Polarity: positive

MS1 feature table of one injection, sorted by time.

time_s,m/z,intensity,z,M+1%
1008,703.668,3.1e1,-,-
1008,397.325,2.8e1,-,-
1008,341.261,1.9e1,-,-
1008,465.406,1.4e1,-,-
1008,607.588,7.5e1,-,-
1008,600.543,6.4e1,-,-
1008,617.568,6.2e1,-,-
1008,718.730,3.8e1,-,-
1008,528.536,3.5e1,-,-
1008,466.436,2.3e1,-,-
1008,502.438,2.0e1,-,-
1008,505.443,2.0e1,-,-
1008,557.592,1.5e1,-,-
1009,652.662,6.8e1,-,-
1009,443.339,4.3e1,-,-
1009,500.515,2.5e1,-,-
1009,313.233,1.7e1,-,-
1009,457.332,1.6e1,-,-
1009,678.688,6.2e1,-,-
1009,673.646,4.4e1,-,-
1009,597.611,3.9e1,-,-
1009,634.880,3.5e1,-,-
1009,685.449,3.4e1,-,-
1009,619.442,2.7e1,-,-
1009,513.504,2.6e1,-,-
1009,685.629,2.5e1,-,-
1009,516.456,1.9e1,-,-
1009,359.243,1.9e1,-,-
1009,765.655,1.4e1,-,-
1010,579.557,7.6e1,-,-
1010,659.621,4.9e1,-,-
1010,146.982,3.6e1,-,-
1010,147.930,1.7e1,-,-
1010,486.501,1.6e1,-,-
1010,217.106,1.5e1,-,-
1010,595.585,7.5e1,-,-
1010,553.545,6.4e1,-,-
1010,589.544,5.9e1,-,-
1010,690.686,5.6e1,-,-
1010,512.507,5.2e1,1,42
1010,613.543,4.5e1,-,-
1010,537.505,4.3e1,-,-
1010,498.896,3.9e1,2,52
1010,103.956,2.7e1,-,-
1010,186.145,2.5e1,-,-
1010,464.424,1.8e1,-,-
1011,526.523,7.3e1,-,-
1011,666.668,6.7e1,-,-
1011,688.669,5.6e1,-,-
1011,583.594,4.9e1,-,-
1011,573.505,4.4e1,-,-
1011,570.600,3.8e1,-,-
1011,484.488,3.5e1,-,-
1011,441.330,2.5e1,-,-
1011,754.693,2.5e1,-,-
1011,468.452,2.4e1,-,-
1011,628.570,6.1e1,-,-
1011,686.656,5.4e1,-,-
1011,518.471,3.7e1,-,-
1011,533.475,3.2e1,-,-
1011,627.551,3.1e1,-,-
1011,519.464,2.3e1,-,-
1011,686.456,1.2e1,-,-
1012,674.656,6.6e1,-,-
1012,678.669,6.4e1,-,-
1012,656.614,5.8e1,-,-
1012,600.536,5.2e1,-,-
1012,561.512,4.5e1,-,-
1012,712.664,3.0e1,-,-
1012,504.448,2.6e1,-,-
1012,421.328,2.1e1,-,-
1012,605.910,2.1e1,-,-
1012,499.509,2.0e1,-,-
1012,182.194,1.2e1,-,-
1012,658.619,7.5e1,-,-
1012,524.512,6.7e1,-,-
1012,556.566,5.0e1,-,-
1012,326.882,2.4e1,-,-
1013,631.582,6.3e1,-,-
1013,690.674,6.0e1,-,-
1013,647.618,5.6e1,-,-
1013,536.165,5.5e1,-,-
1013,539.533,4.9e1,-,-
1013,541.118,4.5e1,-,-
1013,615.564,4.4e1,-,-
1013,671.619,4.1e1,-,-
1013,521.481,3.2e1,-,-
1013,703.687,2.9e1,-,-
1013,407.328,2.7e1,-,-
1013,500.510,2.4e1,-,-
1013,499.391,2.2e1,-,-
1013,584.595,4.7e1,-,-
1013,129.988,4.2e1,-,-
1013,611.624,3.8e1,-,-
1013,498.505,3.7e1,-,-
1013,605.896,2.6e1,-,-
1013,750.732,2.3e1,-,-
1014,666.678,5.9e1,-,-
1014,512.518,5.4e1,-,-
1014,631.599,5.1e1,-,-
1014,700.663,4.7e1,-,-
1014,566.886,4.6e1,-,-
1014,670.619,4.5e1,-,-
1014,716.691,4.5e1,-,-
1014,655.588,4.2e1,-,-
1014,494.465,3.9e1,-,-
1014,525.516,3.7e1,-,-
1014,401.936,3.1e1,-,-
1014,569.571,5.2e1,-,-
1014,702.678,5.1e1,-,-
1014,718.702,4.5e1,-,-
1014,710.662,2.9e1,-,-
1014,301.144,2.3e1,-,-
1015,629.575,5.7e1,-,-
1015,641.572,4.4e1,-,-
1015,684.639,4.2e1,-,-
1015,492.447,2.4e1,-,-
1015,738.691,1.9e1,-,-
1015,626.560,3.6e1,-,-
1015,598.628,3.2e1,-,-
1015,685.635,3.0e1,-,-
1015,478.435,2.7e1,-,-
1015,186.151,2.1e1,-,-
1015,149.024,1.4e1,-,-
1016,554.565,7.6e1,1,55
1016,548.510,7.3e1,-,-
1016,642.595,6.6e1,-,-
1016,617.567,6.1e1,-,-
1016,586.525,5.2e1,-,-
1016,627.568,4.3e1,-,-
1016,542.565,3.5e1,-,-
1016,149.933,2.0e1,-,-
1016,681.698,2.0e1,-,-
1016,603.565,6.6e1,-,-
1016,526.533,6.5e1,-,-
1016,565.545,6.1e1,-,-
1016,668.617,5.0e1,-,-
1016,631.587,4.8e1,-,-
1016,734.767,4.7e1,-,-
1016,469.922,4.2e1,-,-
1016,756.716,2.7e1,-,-
1016,870.755,1.8e1,-,-
1017,534.498,6.4e1,-,-
1017,688.658,5.9e1,-,-
1017,770.843,3.1e1,-,-
1017,575.403,3.0e1,-,-
1017,744.725,2.7e1,-,-
1017,633.605,7.5e1,-,-
1017,583.590,4.4e1,-,-
1017,599.520,4.1e1,-,-
1017,702.858,3.8e1,-,-
1017,613.542,3.3e1,-,-
1017,640.681,3.1e1,-,-
1017,724.663,2.9e1,-,-
1017,742.706,1.9e1,-,-
1018,678.680,6.7e1,-,-
1018,522.507,6.3e1,-,-
1018,672.633,6.2e1,-,-
1018,684.626,4.7e1,-,-
1018,587.522,4.4e1,-,-
1018,559.500,4.1e1,-,-
1018,721.580,3.9e1,-,-
1018,544.482,3.6e1,-,-
1018,326.871,2.1e1,-,-
1018,691.683,4.3e1,-,-
1018,712.659,3.0e1,-,-
1018,514.533,2.8e1,-,-
1018,703.694,2.8e1,-,-
1019,666.671,5.9e1,-,-
1019,586.518,5.6e1,-,-
1019,569.588,4.6e1,-,-
1019,714.670,3.4e1,-,-
1019,571.484,2.9e1,-,-
1019,530.464,2.7e1,-,-
1019,741.865,2.2e1,-,-
1019,102.088,2.0e1,-,-
1019,651.650,5.6e1,-,-
1019,717.693,2.3e1,-,-
1020,681.608,2.4e1,-,-
1020,732.731,3.4e1,-,-
1020,175.148,3.0e1,-,-
1021,697.653,6.9e1,-,-
1021,698.653,6.1e1,-,-
1021,685.438,4.9e1,-,-
1021,680.701,4.8e1,-,-
1021,714.685,4.5e1,-,-
1021,679.684,3.9e1,-,-
1021,211.167,3.0e1,-,-
1021,685.434,4.7e1,-,-
1021,641.564,4.2e1,-,-
1021,226.178,3.3e1,-,-
1021,304.971,1.8e1,-,-
1022,443.329,4.5e1,-,-
1022,669.605,4.1e1,-,-
1022,523.486,4.0e1,-,-
1022,605.907,2.6e1,-,-
1022,639.533,2.6e1,-,-
1022,170.095,1.6e1,-,-
1022,171.152,1.3e1,-,-
1022,507.467,2.9e1,-,-
1022,485.360,2.3e1,-,-
1023,663.658,6.8e1,-,-
1023,598.609,4.4e1,-,-
1023,693.696,4.3e1,-,-
1023,527.416,2.2e1,-,-
1023,476.416,2.0e1,-,-
1023,456.444,1.5e1,-,-
1023,362.925,7.0e1,-,-
1023,615.552,6.3e1,-,-
1023,732.717,4.5e1,-,-
1023,626.651,4.3e1,-,-
1023,326.873,3.4e1,-,-
1023,519.466,3.2e1,-,-
1023,719.700,3.1e1,-,-
1023,411.342,3.0e1,-,-
1023,537.918,3.0e1,-,-
1023,500.501,2.9e1,-,-
1023,485.490,1.8e1,-,-
1024,643.581,6.0e1,-,-
1024,535.497,5.1e1,-,-
1024,703.680,4.1e1,-,-
1024,533.478,3.6e1,-,-
1024,575.413,3.2e1,-,-
1024,504.451,2.8e1,-,-
1024,464.421,2.7e1,-,-
1024,809.844,2.6e1,-,-
1024,429.313,2.5e1,-,-
1024,505.444,2.3e1,-,-
1024,304.974,1.9e1,-,-
1024,393.302,6.2e1,-,-
1024,659.631,6.0e1,-,-
1024,508.482,6.0e1,-,-
1024,487.357,5.9e1,-,-
1024,670.616,5.7e1,-,-
1024,714.677,5.4e1,-,-
1024,740.675,2.7e1,-,-
1024,489.397,2.0e1,-,-
1024,747.730,1.9e1,-,-
1025,614.561,7.8e1,-,-
1025,628.583,7.3e1,-,-
1025,704.700,7.3e1,-,-
1025,631.594,7.1e1,-,-
1025,684.639,5.7e1,-,-
1025,730.715,4.1e1,-,-
1025,710.643,4.1e1,-,-
1025,841.798,2.0e1,-,-
1025,197.978,1.6e1,-,-
1025,462.843,1.6e1,-,-
1025,561.510,6.9e1,-,-
1025,663.647,5.9e1,-,-
1025,569.571,5.4e1,-,-
1025,744.719,4.6e1,-,-
1025,468.444,3.2e1,-,-
1025,513.525,2.9e1,-,-
1025,479.439,2.3e1,-,-
1025,796.764,1.6e1,-,-
1026,643.595,6.4e1,-,-
1026,498.909,6.4e1,-,-
1026,537.518,6.0e1,-,-
1026,575.534,5.5e1,-,-
1026,673.635,5.4e1,-,-
1026,555.562,5.3e1,-,-
1026,506.463,4.9e1,-,-
1026,518.461,4.2e1,-,-
1026,505.440,3.7e1,-,-
1026,724.674,3.4e1,-,-
1026,527.537,3.1e1,-,-
1026,727.669,2.9e1,-,-
1026,569.473,2.9e1,-,-
1026,766.714,2.6e1,-,-
1026,694.704,7.7e1,-,-
1026,680.683,7.2e1,-,-
1026,700.666,6.8e1,-,-
1026,586.528,6.7e1,-,-
1026,657.606,5.5e1,-,-
1026,571.492,4.2e1,-,-
1026,514.527,3.3e1,-,-
1026,136.022,1.9e1,-,-
1027,617.569,7.4e1,-,-
1027,525.520,5.2e1,-,-
1027,528.542,4.8e1,-,-
1027,699.630,4.7e1,-,-
1027,720.730,4.4e1,-,-
1027,557.468,3.5e1,-,-
1027,391.281,2.9e1,-,-
1027,625.516,2.8e1,-,-
1027,686.652,7.6e1,-,-
1027,563.528,7.2e1,-,-
1027,670.625,6.9e1,-,-
1027,702.852,5.7e1,-,-
1027,523.492,5.0e1,-,-
1027,612.539,4.8e1,-,-
1027,393.296,4.7e1,-,-
1027,545.465,4.1e1,-,-
1027,507.462,3.7e1,-,-
1027,495.466,2.9e1,-,-
1027,444.338,2.7e1,-,-
1027,741.692,2.6e1,-,-
1027,462.861,2.3e1,-,-
1027,407.325,2.0e1,-,-
1027,313.244,1.9e1,-,-
1028,642.582,6.9e1,-,-
1028,583.590,5.8e1,-,-
1028,506.471,5.4e1,-,-
1028,728.694,4.6e1,-,-
1028,393.301,3.7e1,-,-
1028,585.495,3.7e1,-,-
1028,529.421,3.5e1,-,-
1028,782.713,1.6e1,-,-
1028,520.479,6.6e1,-,-
1028,702.694,5.8e1,-,-
1028,573.503,5.7e1,-,-
1028,587.521,5.7e1,-,-
1028,494.470,5.0e1,-,-
1028,655.586,4.4e1,-,-
1028,441.312,4.3e1,-,-
1028,527.531,3.7e1,-,-
1028,529.431,3.2e1,-,-
1029,637.640,7.4e1,-,-
1029,687.647,5.3e1,-,-
1029,129.990,4.3e1,-,-
1029,479.423,2.0e1,-,-
1029,399.312,7.4e1,-,-
1029,566.893,6.9e1,-,-
1029,712.670,5.4e1,-,-
1029,657.592,5.4e1,-,-
1029,770.847,5.2e1,-,-
1029,613.540,5.1e1,-,-
1029,469.926,5.0e1,-,-
1029,640.663,4.4e1,-,-
1029,493.444,3.3e1,-,-
1029,639.544,3.3e1,-,-
1029,528.428,1.7e1,-,-
1030,508.482,7.7e1,-,-
1030,656.604,7.1e1,-,-
1030,611.624,6.8e1,-,-
1030,698.657,5.8e1,-,-
1030,732.725,5.4e1,-,-
1030,714.676,5.3e1,-,-
1030,146.982,4.5e1,-,-
1030,802.778,3.8e1,-,-
1030,711.669,3.6e1,-,-
1030,468.450,2.4e1,-,-
1030,473.345,2.4e1,-,-
1030,454.437,2.3e1,-,-
1030,146.979,5.1e1,-,-
1030,521.486,4.6e1,-,-
1030,541.546,4.4e1,-,-
1030,639.658,4.4e1,-,-
1030,756.718,3.0e1,-,-
1030,870.772,2.7e1,-,-
1030,103.957,2.6e1,-,-
1030,500.511,2.6e1,-,-
1031,742.700,3.8e1,-,-
1031,355.277,3.5e1,-,-
1031,499.496,2.2e1,-,-
1031,577.551,7.3e1,-,-
1031,629.571,6.5e1,-,-
1031,777.530,6.0e1,-,-
1031,737.560,5.3e1,-,-
1031,531.384,5.3e1,-,-
1031,802.793,4.6e1,-,-
1031,605.892,2.7e1,-,-
1031,749.522,2.1e1,-,-
1032,512.515,7.6e1,-,-
1032,539.532,6.4e1,-,-
1032,518.464,4.6e1,-,-
1032,613.528,4.0e1,-,-
1032,746.736,3.6e1,-,-
1032,666.816,3.6e1,-,-
1032,786.769,2.4e1,-,-
1033,753.419,6.6e1,-,-
1033,496.482,6.0e1,-,-
1033,683.628,4.3e1,-,-
1033,509.468,3.8e1,-,-
1033,702.424,3.8e1,-,-
1033,464.413,2.4e1,-,-
1033,736.543,7.8e1,-,-
1033,684.633,7.0e1,-,-
1033,637.647,6.8e1,-,-
1033,702.865,5.8e1,-,-
1033,569.575,5.4e1,-,-
1033,714.687,5.1e1,-,-
1033,1083.765,4.8e1,-,-
1033,655.579,4.3e1,-,-
1033,729.707,2.6e1,-,-
1033,974.804,2.4e1,-,-
1033,454.428,2.1e1,-,-
1034,553.545,7.6e1,-,-
1034,563.532,7.3e1,-,-
1034,651.650,6.4e1,-,-
1034,643.582,5.5e1,-,-
1034,469.920,5.0e1,-,-
1034,556.569,4.8e1,-,-
1034,640.573,4.5e1,-,-
1034,514.519,4.5e1,-,-
1034,766.716,2.9e1,-,-
1034,513.524,2.9e1,-,-
1034,429.317,2.7e1,-,-
1034,147.934,2.5e1,-,-
